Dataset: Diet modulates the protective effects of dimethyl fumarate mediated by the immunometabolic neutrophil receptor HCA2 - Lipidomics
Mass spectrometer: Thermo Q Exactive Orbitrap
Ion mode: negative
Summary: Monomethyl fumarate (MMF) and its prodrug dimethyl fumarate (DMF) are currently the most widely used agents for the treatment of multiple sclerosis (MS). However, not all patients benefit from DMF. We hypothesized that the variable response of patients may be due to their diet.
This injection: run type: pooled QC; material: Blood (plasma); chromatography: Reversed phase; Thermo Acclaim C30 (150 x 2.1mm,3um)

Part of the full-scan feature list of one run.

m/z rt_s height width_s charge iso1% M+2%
844.516 157 3.7e5 10 - - -
812.510 157 3.5e5 14 - - -
556.299 157 2.9e5 16 - - -
1406.657 157 2.8e5 14 - - -
1127.689 157 2.6e5 10 - - -
563.973 157 2.6e5 10 - - -
405.189 157 1.4e5 56 - - -
2192.312 160 5.4e5 10 - - -
466.293 160 4.7e5 8 - - -
1382.658 160 4.2e5 9 1 111 -
1077.615 160 3.5e5 10 1 67 -
863.328 160 3.5e5 18 1 80 -
505.257 160 2.4e5 11 - - -
1450.643 160 1.8e5 11 - - -
1738.968 162 5.2e5 9 1 97 -
604.234 162 2.9e5 6 - - -
1806.953 162 2.8e5 11 - - -
1287.621 165 3.7e5 16 - - -
1053.616 165 2.5e5 8 1 104 -
571.288 166 3.2e5 10 1 27 -
300.004 168 1.4e5 16 - - -
311.168 168 6.5e4 13 - - -
621.304 170 4.2e5 21 - - -
492.309 170 2.5e5 13 1 30 -
1059.662 172 5.8e5 9 1 41 -
1127.650 172 2.4e5 9 - - -
726.322 172 1.2e5 13 - - -
1313.637 172 1.1e5 13 - - -
362.237 172 7.7e4 11 - - -
862.316 172 7.6e4 11 - - -
929.300 172 6.3e4 11 - - -
676.305 175 6.1e5 21 1 31 -
597.304 175 4.7e5 11 1 35 -
305.248 175 4.5e5 15 1 33 -
658.334 175 3.7e5 13 1 43 -
1221.649 175 3.2e5 11 1 61 -
401.086 175 3.1e5 11 - - -
744.292 175 2.6e5 11 - - -
1154.668 175 2.4e5 21 - - -
682.333 175 2.3e5 13 - - -
337.205 175 2.2e5 11 - - -
329.248 175 2.1e5 13 - - -
1135.692 175 1.8e5 11 - - -
329.046 175 1.4e5 11 - - -
1716.982 175 1.2e5 11 - - -
750.320 175 9.6e4 15 - - -
634.372 175 8.7e4 15 - - -
1203.681 175 7.1e4 11 - - -
1307.613 177 1.7e5 11 1 59 -
622.332 177 8.5e4 11 - - -
652.344 177 7.4e4 13 - - -
526.293 181 5.6e5 13 1 38 -
1239.622 181 2.8e5 27 1 80 -
502.293 181 1.8e5 29 - - -
584.299 183 5.4e5 13 - - -
1111.691 183 3.7e5 25 - - -
839.327 183 3.4e5 24 1 41 -
560.298 183 2.5e5 26 - - -
1734.957 183 2.4e5 16 - - -
540.657 183 2.0e5 13 - - -
530.301 186 5.8e5 14 1 27 32
1581.011 186 5.5e5 11 1 72 -
2162.287 186 4.7e5 7 - - -
1830.991 186 4.0e5 14 - - -
1025.634 186 4.0e5 14 1 69 -
1334.660 186 3.6e5 14 1 86 -
481.256 186 3.4e5 11 - - -
975.640 186 3.3e5 13 - - -
2164.304 186 3.1e5 11 - - -
1079.686 186 2.8e5 11 1 74 -
509.286 186 2.1e5 14 - - -
1165.618 186 2.0e5 11 - - -
1052.652 186 1.9e5 14 - - -
1093.620 186 1.9e5 14 - - -
1520.967 186 1.9e5 16 - - -
1187.617 186 1.5e5 26 - - -
2120.319 188 4.1e5 11 1 132 -
516.332 188 3.8e5 17 - - -
1632.037 188 2.6e5 14 - - -
557.319 188 2.2e5 26 - - -
1615.966 188 1.8e5 11 1 105 -
341.999 188 1.7e5 41 - - -
1648.997 188 1.6e5 19 - - -
624.291 188 1.2e5 19 - - -
788.507 188 1.2e5 21 - - -
556.340 191 6.1e5 13 - - -
1136.707 191 4.4e5 16 1 80 -
980.669 191 2.9e5 13 - - -
1112.694 191 2.8e5 16 - - -
1607.026 191 1.5e5 17 - - -
1197.652 194 5.1e5 15 1 68 -
641.378 194 4.8e5 12 - - -
1101.781 194 4.2e5 9 - - -
1718.994 194 2.9e5 9 - - -
1586.033 194 2.6e5 9 - - -
1031.631 194 2.1e5 12 - - -
507.273 194 1.8e5 17 - - -
587.406 194 1.7e5 9 - - -
425.258 194 1.6e5 9 - - -
1265.637 194 1.5e5 12 - - -
610.371 197 6.0e5 17 1 34 -
1157.688 197 4.0e5 12 - - -
556.317 197 3.4e5 15 - - -
1291.655 197 3.4e5 12 - - -
1745.013 197 2.7e5 12 1 111 -
1752.064 197 2.0e5 12 - - -
617.415 197 1.8e5 12 - - -
378.241 197 1.4e5 29 - - -
1213.634 197 1.4e5 12 - - -
709.364 197 1.3e5 15 - - -
702.321 201 5.3e5 17 1 33 -
484.331 201 3.8e5 9 - - -
999.641 201 3.6e5 15 - - -
1065.693 201 2.3e5 15 - - -
2014.223 201 2.0e5 15 1 93 61
1359.642 201 1.2e5 9 - - -
1143.674 201 7.3e4 12 - - -
553.325 204 1.8e5 8 - - -
2059.253 204 1.6e5 11 - - -
2102.278 204 1.6e5 8 1 73 -
546.281 204 1.2e5 8 - - -
611.330 204 9.5e4 8 - - -
321.211 204 8.5e4 11 - - -
604.287 204 8.3e4 8 - - -
2146.296 204 7.7e4 11 - - -
1926.173 206 2.4e5 14 1 113 62
524.336 206 2.2e5 14 1 29 -
1970.200 206 2.0e5 14 1 104 73
653.407 209 3.0e5 14 1 45 -
1838.124 209 2.7e5 19 1 87 51
1882.147 209 2.4e5 16 1 111 61
464.315 209 1.8e5 14 1 27 -
660.351 209 1.2e5 14 1 34 -
344.998 209 1.2e5 45 - - -
307.264 209 9.1e4 16 - - -
728.338 209 5.3e4 11 1 42 -
1750.072 212 2.7e5 17 1 92 -
1794.099 212 2.6e5 19 1 95 54
691.399 212 1.3e5 11 1 46 33
701.428 212 1.1e5 11 1 43 -
745.455 212 4.2e4 11 - - -
796.325 212 4.0e4 14 - - -
718.418 212 3.9e4 11 - - -
1706.048 214 2.4e5 19 1 97 46
1662.022 214 2.2e5 14 1 81 43
410.271 214 7.7e4 11 - - -
594.340 214 6.7e4 14 - - -
676.164 214 5.0e4 31 - - -
662.328 214 4.0e4 11 - - -
562.316 214 3.7e4 17 - - -
436.284 217 3.1e5 11 1 21 -
1617.994 217 1.6e5 17 1 91 51
622.336 217 1.6e5 14 1 26 -
1573.969 217 1.2e5 17 1 91 49
690.323 217 8.4e4 17 - - -
413.307 217 7.1e4 11 - - -
269.249 217 6.7e4 16 - - -
758.311 217 6.6e4 14 - - -
483.797 217 4.3e4 14 - - -
602.164 220 6.0e5 19 1 42 8
1229.334 220 2.5e5 18 1 77 37
494.290 220 1.4e5 14 1 25 -
674.186 220 1.2e5 19 1 37 -
674.221 220 1.0e5 21 1 44 -
658.174 220 9.8e4 21 1 36 -
1529.943 220 8.2e4 16 1 87 50
1485.917 220 6.7e4 18 1 71 40
672.123 220 4.8e4 16 1 36 -
586.168 220 4.5e4 22 1 31 -
624.146 220 4.4e4 18 1 43 -
540.163 220 4.4e4 25 1 54 -
1289.392 220 3.7e4 15 1 76 -
547.958 220 3.6e4 29 - - -
492.347 223 5.9e5 12 1 27 -
552.368 223 4.8e5 12 1 35 -
682.151 223 2.5e5 19 1 41 9
750.139 223 1.9e5 18 1 41 13
520.342 223 1.7e5 13 1 26 -
818.127 223 6.9e4 16 1 52 -
466.295 223 6.8e4 12 - - -
438.300 223 6.2e4 10 - - -
568.178 223 4.4e4 23 1 47 -
886.114 223 4.1e4 18 1 45 -
540.367 223 4.1e4 10 - - -
600.169 223 3.9e4 18 1 30 -
740.111 223 3.8e4 13 1 44 -
557.109 225 3.4e5 10 1 35 20
485.070 225 3.3e5 10 1 25 -
580.363 225 2.5e5 13 1 31 -
462.300 225 9.0e4 9 - - -
524.300 225 6.8e4 12 - - -
667.309 225 6.1e4 9 - - -
271.228 225 5.3e4 12 - - -
520.306 225 4.6e4 10 - - -
603.116 225 4.5e4 8 - - -
636.146 225 4.3e4 16 1 52 -
670.030 227 2.4e5 8 1 51 62
696.453 227 1.4e5 8 1 46 -
489.278 227 1.3e5 12 1 43 -
678.082 227 1.3e5 11 - - -
730.041 227 9.9e4 8 1 63 47
390.269 227 8.7e4 11 - - -
697.358 227 4.2e4 11 - - -
424.286 229 1.6e5 10 - - -
558.357 229 1.1e5 10 1 26 -
618.378 229 9.9e4 14 1 40 -
311.169 229 7.4e4 70 - - -
694.074 229 6.8e4 8 1 68 -
489.306 229 4.6e4 13 - - -
694.431 231 1.3e5 11 1 36 -
535.400 231 1.1e5 11 1 45 -
1205.513 231 9.9e4 9 1 61 -
634.410 231 8.3e4 10 - - -
782.281 231 7.7e4 9 - - -
850.269 231 7.1e4 9 - - -
1025.317 231 6.1e4 9 1 62 -
854.329 231 6.0e4 9 - - -
1273.501 231 5.7e4 8 1 62 -
918.256 231 5.7e4 8 - - -
884.340 231 5.1e4 9 - - -
568.422 231 5.1e4 8 - - -
789.314 231 4.9e4 9 - - -
627.324 231 4.6e4 9 - - -
856.286 231 4.6e4 9 - - -
872.250 231 4.5e4 8 - - -
902.283 231 3.8e4 9 - - -
393.301 231 3.7e4 8 - - -
327.233 233 1.7e5 7 - - -
841.316 233 1.2e5 27 - - -
1044.275 233 1.2e5 9 - - -
909.305 233 8.7e4 9 - - -
865.511 233 7.4e4 7 1 66 -
890.349 233 7.1e4 23 - - -
952.329 233 5.7e4 27 - - -
898.271 233 5.4e4 9 - - -
922.316 233 5.2e4 6 - - -
721.326 233 4.5e4 8 - - -
1093.305 233 4.5e4 8 1 80 -
297.244 233 4.1e4 18 - - -
970.270 233 3.7e4 8 - - -
1003.335 235 8.7e4 24 - - -
1567.636 235 7.3e4 7 - - -
644.395 235 7.2e4 9 - - -
1112.264 235 5.3e4 9 - - -
1363.675 236 6.1e5 21 - - -
773.329 236 2.3e5 26 1 24 -
1956.025 236 2.1e5 15 1 58 -
1432.666 236 1.9e5 21 - - -
1218.673 236 1.8e5 17 - - -
694.309 236 1.5e5 26 1 23 -
1271.726 236 1.4e5 21 1 60 -
1353.647 236 1.1e5 23 - - -
1287.660 236 8.8e4 21 - - -
1421.636 236 7.5e4 21 - - -
2661.795 238 6.2e5 9 - - -
508.309 238 5.2e5 10 - - -
508.372 238 3.8e5 9 - - -
1191.648 238 3.2e5 9 1 66 -
637.411 238 2.9e5 8 - - -
1149.684 238 2.8e5 15 1 54 67
585.351 238 2.8e5 13 1 31 -
608.265 238 2.7e5 15 - - -
867.360 238 2.5e5 15 1 46 -
1135.752 238 2.5e5 10 1 53 -
361.163 238 2.3e5 26 1 16 -
711.448 238 1.9e5 8 - - -
1458.707 238 1.9e5 13 1 58 -
508.290 238 1.8e5 9 - - -
1173.730 238 1.7e5 13 1 75 -
1768.047 238 1.6e5 10 - - -
714.292 238 1.6e5 21 - - -
650.366 238 1.5e5 17 - - -
463.283 238 1.5e5 9 - - -
1137.527 238 1.5e5 18 - - -
1309.703 238 1.5e5 13 1 74 -
522.319 238 1.4e5 10 - - -
668.286 238 1.4e5 10 - - -
736.275 238 1.3e5 18 - - -
1241.715 238 1.3e5 17 1 90 -
1795.084 238 1.3e5 9 1 67 -
698.319 238 1.0e5 19 - - -
1258.632 238 8.7e4 12 - - -
1306.644 238 8.2e4 12 - - -
299.259 238 5.6e4 17 - - -
1819.048 241 6.1e5 13 1 98 65
2729.778 241 6.0e5 9 1 136 -
558.333 241 5.6e5 13 1 44 25
1105.740 241 4.5e5 12 1 27 -
2342.407 241 4.5e5 15 1 109 87
2797.764 241 4.2e5 9 1 147 -
303.233 241 4.1e5 10 - - -
2866.756 241 3.7e5 9 1 80 -
1081.698 241 3.3e5 13 1 93 62
509.288 241 3.2e5 9 - - -
1673.048 241 3.1e5 9 1 77 65
1390.722 241 2.5e5 13 1 92 40
1700.063 241 2.3e5 9 - - -
1108.717 241 2.3e5 13 1 52 -
1203.739 241 2.0e5 13 1 53 -
1605.057 241 1.9e5 9 1 129 93
1259.636 241 1.8e5 13 1 76 -
816.539 241 1.7e5 10 1 37 -
1221.679 241 1.7e5 10 - - -
1175.687 241 1.5e5 10 - - -
1031.705 241 1.4e5 9 - - -
2291.401 241 1.4e5 9 - - -
2934.733 241 1.3e5 9 - - -
367.263 241 1.2e5 10 - - -
610.372 241 1.2e5 12 - - -
680.376 241 1.2e5 23 - - -
1914.074 241 1.1e5 15 1 135 -
653.339 241 1.1e5 19 - - -
1327.624 241 1.0e5 13 - - -
652.323 241 9.9e4 15 - - -
414.339 241 7.6e4 20 - - -
481.332 241 6.0e4 23 - - -
1061.679 244 5.1e5 10 1 64 20
1071.661 244 4.7e5 14 1 51 -
1527.037 244 3.4e5 10 1 94 -
564.332 244 2.7e5 14 - - -
1887.037 244 2.5e5 13 1 117 68
1185.729 244 2.2e5 12 1 62 -
1217.671 244 2.0e5 17 - - -
293.176 244 1.9e5 26 1 26 -
849.517 244 1.8e5 12 - - -
1176.700 244 1.8e5 13 1 79 -
309.279 244 1.7e5 14 - - -
1955.023 244 1.7e5 15 - - -
2410.385 244 1.7e5 9 1 130 -
1285.659 244 1.6e5 21 1 55 -
1243.671 244 1.6e5 12 1 88 -
1664.012 244 1.6e5 12 - - -
606.302 244 1.4e5 14 - - -
1741.032 244 1.3e5 10 1 113 68
1289.668 244 1.3e5 13 - - -
2024.012 244 1.1e5 15 - - -
889.343 244 1.0e5 23 - - -
1219.671 244 1.0e5 17 1 67 -
1810.021 244 9.9e4 13 1 103 -
2478.373 244 9.5e4 10 1 156 -
1836.029 244 9.5e4 15 1 66 -
1377.691 244 9.2e4 21 - - -
1727.101 244 9.2e4 15 1 147 -
419.256 244 8.7e4 15 - - -
1904.021 244 8.3e4 12 - - -
766.307 244 8.2e4 21 - - -
567.997 244 7.9e4 18 - - -
957.330 244 7.7e4 26 1 66 -
1354.649 244 7.5e4 21 - - -
1311.662 244 7.3e4 21 1 113 -
709.436 244 6.8e4 18 - - -
1833.065 244 6.2e4 10 - - -
1357.656 244 5.3e4 19 - - -
720.313 244 4.9e4 26 - - -
728.307 244 4.9e4 21 - - -
1004.338 244 4.9e4 24 - - -
772.325 245 6.2e5 26 - - -
548.297 245 3.7e5 10 1 28 -
1364.679 245 3.7e5 9 1 39 -
1431.662 245 2.5e5 23 - - -
1139.649 245 2.3e5 15 - - -
626.321 245 1.6e5 24 - - -
1207.638 245 1.4e5 15 - - -
1339.712 245 1.1e5 21 - - -
616.285 245 1.0e5 9 - - -
1253.715 245 8.9e4 6 - - -
748.363 245 8.8e4 26 - - -
405.190 245 8.3e4 24 - - -
1321.702 245 5.7e4 17 - - -
840.315 248 3.8e5 11 - - -
713.132 248 1.3e5 8 - - -
537.417 248 1.2e5 9 - - -
762.297 248 1.1e5 8 - - -
1499.653 248 9.9e4 6 - - -
804.262 248 8.3e4 24 - - -
935.348 248 7.8e4 24 - - -
580.234 248 7.3e4 6 - - -
854.331 248 6.5e4 12 - - -
816.353 248 5.7e4 8 - - -
485.070 248 5.1e4 8 - - -
789.317 248 4.9e4 9 - - -
507.331 248 4.7e4 8 - - -
908.301 250 2.5e5 27 1 31 -
976.290 250 1.8e5 12 - - -
1044.279 250 1.1e5 12 - - -
540.334 250 9.7e4 17 - - -
638.408 250 9.1e4 16 - - -
684.273 250 7.3e4 8 1 36 -
898.274 250 5.7e4 11 - - -
752.262 250 4.9e4 6 - - -
409.313 250 4.4e4 9 - - -
925.290 250 4.2e4 8 - - -
1093.307 250 4.0e4 6 - - -
473.284 250 3.7e4 6 - - -
825.111 251 2.3e5 8 1 50 32
1112.267 251 6.4e4 9 1 48 -
990.309 251 4.8e4 20 1 42 -
966.263 251 4.7e4 9 1 33 -
797.116 251 4.0e4 6 1 47 -
1020.318 251 3.7e4 8 - - -
